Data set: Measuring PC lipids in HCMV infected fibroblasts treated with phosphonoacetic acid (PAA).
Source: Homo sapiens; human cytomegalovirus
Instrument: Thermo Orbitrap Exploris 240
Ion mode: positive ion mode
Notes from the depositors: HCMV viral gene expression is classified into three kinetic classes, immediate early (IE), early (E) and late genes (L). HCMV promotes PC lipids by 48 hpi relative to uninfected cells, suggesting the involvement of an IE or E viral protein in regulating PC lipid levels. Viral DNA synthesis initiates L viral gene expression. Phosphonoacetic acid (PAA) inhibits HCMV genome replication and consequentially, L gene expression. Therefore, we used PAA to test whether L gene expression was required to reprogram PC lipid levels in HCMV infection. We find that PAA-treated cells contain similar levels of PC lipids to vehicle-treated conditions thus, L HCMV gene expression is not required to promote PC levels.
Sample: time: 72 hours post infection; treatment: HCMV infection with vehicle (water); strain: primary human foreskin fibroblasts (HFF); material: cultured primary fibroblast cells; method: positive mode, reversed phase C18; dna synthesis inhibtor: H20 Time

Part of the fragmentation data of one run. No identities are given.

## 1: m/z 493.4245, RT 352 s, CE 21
84.0078:1 85.1012:4 86.1046:1 93.1223:1 102.1277:100 103.1311:27 104.9218:1 160.0487:1 338.3614:1 467.9503:1

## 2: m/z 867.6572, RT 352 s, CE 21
110.9104:6 115.1118:9 117.0911:11 163.9763:7 173.1540:20 233.1751:8 235.1338:7 319.9878:6 413.2675:7 589.2668:8 785.8822:7 859.1422:7 867.6597:100

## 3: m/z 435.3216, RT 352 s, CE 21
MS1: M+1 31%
95.9967:41 96.1212:31 118.1196:34 148.9591:34 241.2618:39 259.8041:34 260.0319:43 310.3094:33 391.2841:37 435.3246:100

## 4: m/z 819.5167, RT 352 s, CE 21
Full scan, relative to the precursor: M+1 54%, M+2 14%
119.0452:10 145.1495:11 184.0736:17 202.8065:11 330.8486:12 418.8879:11 429.2389:100 778.6071:12

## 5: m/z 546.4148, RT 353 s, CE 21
78.0262:15 80.9480:19 95.8664:16 102.0685:13 128.0995:15 156.1382:100 160.2039:16 206.0565:15 216.1103:15 329.8314:12 338.7098:15

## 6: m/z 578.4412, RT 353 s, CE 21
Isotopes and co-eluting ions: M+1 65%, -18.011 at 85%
88.1120:100 207.1921:95 212.7761:84 312.7822:91 329.7116:96 352.7772:84 551.6217:92

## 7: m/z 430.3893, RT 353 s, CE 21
60.0808:100 64.9774:11 72.9043:7 86.0152:8 105.0630:8 158.9639:88 214.0073:8 242.7724:8 250.7343:8 311.2926:9 342.0203:10 359.0295:8 430.3884:36

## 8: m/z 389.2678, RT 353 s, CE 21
137.0984:35 149.0236:100 181.8732:42 205.7882:33 283.2635:68

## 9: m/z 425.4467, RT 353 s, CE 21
158.9638:100 288.9223:37 369.2791:39 372.8246:25

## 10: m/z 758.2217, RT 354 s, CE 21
149.0449:6 184.0732:31 221.0843:5 225.0426:5 236.8305:2 239.0950:4 281.0514:12 299.0617:28 312.9286:2 341.0174:6 355.0697:10 359.0287:10 413.2653:3 415.0367:9 429.0896:10 503.1070:10 758.2216:100

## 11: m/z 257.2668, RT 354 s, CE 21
69.0028:1 103.9972:1 195.0127:1 196.0049:1 239.1653:1 257.2669:100

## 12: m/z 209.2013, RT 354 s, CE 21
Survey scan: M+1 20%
127.1229:1 149.0233:26 150.0269:1 167.0339:4 191.0703:1 209.2011:100

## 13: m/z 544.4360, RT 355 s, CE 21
68.0285:85 121.1451:88 158.9639:100 249.7668:91 446.0299:98 469.2906:87

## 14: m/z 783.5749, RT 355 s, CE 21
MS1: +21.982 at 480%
184.0733:85 212.8310:13 286.8060:13 393.2977:100 394.3006:87 394.3468:18 410.8229:15 413.2666:46 414.2686:35 494.3212:12 766.5149:14

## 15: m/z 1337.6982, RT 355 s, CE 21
146.2919:85 178.5880:88 777.4232:82 971.9505:100 985.6082:95

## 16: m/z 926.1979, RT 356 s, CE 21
173.1533:15 225.8671:11 248.9763:12 549.5784:11 609.7065:11 894.4201:12 926.2013:100

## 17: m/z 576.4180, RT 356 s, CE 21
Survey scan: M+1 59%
67.9459:3 80.9478:3 88.1121:100 108.8517:3 109.0622:3 128.1658:3 200.2435:3 346.1841:3 576.4167:25

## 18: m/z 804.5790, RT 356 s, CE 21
301.1411:5 302.1444:2 413.2661:100 414.2695:94 415.2722:3

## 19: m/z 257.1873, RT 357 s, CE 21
53.0256:2 195.0124:4 200.8524:2 257.1876:100

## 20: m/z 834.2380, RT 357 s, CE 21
184.0737:20 299.0610:9 345.1902:8 355.0696:24 356.0728:13 357.0690:11 413.2647:10 416.4404:8 460.0893:7 582.9885:7 719.9577:7 734.7728:8 747.4906:30 834.2421:100

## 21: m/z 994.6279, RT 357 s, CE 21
206.9839:15 237.1124:63 247.1282:12 259.1699:24 262.1953:15 273.2213:13 293.1747:75 339.9368:13 341.8455:15 348.7311:12 436.1379:16 450.7875:16 753.3503:17 806.5593:12 809.4110:16 865.4684:19 994.6216:100

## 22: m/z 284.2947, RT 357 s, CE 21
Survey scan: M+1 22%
203.0850:1 284.2946:100

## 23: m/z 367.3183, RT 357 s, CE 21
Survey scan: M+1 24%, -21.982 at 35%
285.2979:1 367.3183:100

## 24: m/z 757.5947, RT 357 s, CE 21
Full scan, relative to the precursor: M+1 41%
149.0448:2 184.0737:4 203.0854:7 221.0852:2 239.0961:1 245.9684:1 281.0512:4 299.0613:7 301.1419:2 332.6689:1 341.0178:3 355.0702:4 358.4118:1 359.0284:5 360.7246:1 367.3182:8 374.2135:1 413.2660:100 415.0371:5 429.0882:5 503.1068:4 556.3469:1 565.7104:1

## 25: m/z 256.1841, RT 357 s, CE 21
88.0757:2 194.0093:6 256.1841:100

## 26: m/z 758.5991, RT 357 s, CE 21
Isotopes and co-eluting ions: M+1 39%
149.0450:15 151.9911:4 184.0733:81 221.0846:14 225.0432:10 239.0946:14 281.0515:31 299.0618:65 300.0616:7 341.0180:18 344.9763:10 355.0700:24 356.0703:5 359.0282:36 360.0265:5 367.3185:8 368.3215:5 413.2334:7 413.2661:80 414.2696:100 415.0360:28 416.0376:8 429.0881:26 430.0897:7 445.6548:5 493.2271:5 503.1079:25 504.1072:8

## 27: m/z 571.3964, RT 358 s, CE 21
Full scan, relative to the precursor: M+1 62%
571.3965:100

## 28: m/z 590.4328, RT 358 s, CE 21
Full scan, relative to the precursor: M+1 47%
79.9163:2 85.0366:2 85.1014:2 85.9207:2 92.9531:2 102.1277:100 113.8935:2 115.0071:2 139.9850:2 166.8957:2 205.8859:2 380.8899:2 590.4323:22

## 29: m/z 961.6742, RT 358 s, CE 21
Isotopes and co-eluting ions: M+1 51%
301.1396:3 413.2659:100 414.2694:4 571.3964:15 961.6728:8

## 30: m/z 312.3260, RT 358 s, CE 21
64.9346:1 175.9756:1 201.1656:1 203.0849:4 209.9884:1 223.0585:1 288.0552:1 309.1277:1 312.3260:100
